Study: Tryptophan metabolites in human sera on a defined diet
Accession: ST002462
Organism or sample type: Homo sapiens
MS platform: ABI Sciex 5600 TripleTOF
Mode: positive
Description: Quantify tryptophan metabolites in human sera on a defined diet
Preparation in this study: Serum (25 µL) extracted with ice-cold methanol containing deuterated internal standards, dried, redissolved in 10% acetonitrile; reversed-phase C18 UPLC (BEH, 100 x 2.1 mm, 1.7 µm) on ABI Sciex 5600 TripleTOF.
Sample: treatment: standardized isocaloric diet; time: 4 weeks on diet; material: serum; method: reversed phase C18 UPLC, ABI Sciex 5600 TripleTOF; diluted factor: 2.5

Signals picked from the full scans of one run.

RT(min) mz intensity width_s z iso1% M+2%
7.94 332.280 1.5e3 12 - - -
7.94 312.253 1.1e3 11 - - -
8.01 333.182 4.3e3 7 - - -
8.01 299.179 2.8e3 11 1 29 -
8.09 195.119 1.1e3 7 - - -
8.17 198.169 1.1e4 9 - - -
8.17 238.166 9.5e3 9 - - -
8.17 153.142 1.9e3 12 - - -
8.17 135.129 1.5e3 12 - - -
8.17 267.149 1.4e3 9 - - -
8.17 227.151 1.0e3 9 1 11 -
8.20 124.123 9.7e2 7 - - -
8.28 237.135 1.1e3 9 - - -
8.28 269.204 9.1e2 14 - - -
8.36 139.124 4.1e3 9 - - -
8.36 157.137 1.1e3 14 - - -
8.36 121.111 1.0e3 14 - - -
8.47 333.183 4.0e3 9 - - -
8.47 325.285 3.4e3 12 - - -
8.47 365.283 2.9e3 12 - - -
8.47 194.136 1.2e3 14 - - -
8.59 341.132 1.0e3 14 - - -
8.66 229.167 1.3e5 11 - - -
8.66 269.165 1.1e5 9 1 19 -
8.66 230.170 6.5e4 11 1 9 -
8.66 171.119 1.9e4 9 - - -
8.66 247.181 1.9e4 11 - - -
8.66 125.107 8.6e3 9 - - -
8.66 300.099 6.0e3 14 - - -
8.66 211.155 2.9e3 14 1 13 -
8.66 228.448 2.4e3 11 - - -
8.66 285.137 2.1e3 14 1 14 -
8.66 153.105 1.1e3 14 - - -
8.66 266.157 9.2e2 11 - - -
8.66 107.094 8.8e2 14 - - -
8.70 234.171 1.2e3 7 - - -
8.74 127.123 9.3e2 9 - - -
8.78 185.135 1.7e3 7 - - -
8.78 225.134 1.3e3 7 - - -
8.78 139.124 9.8e2 12 - - -
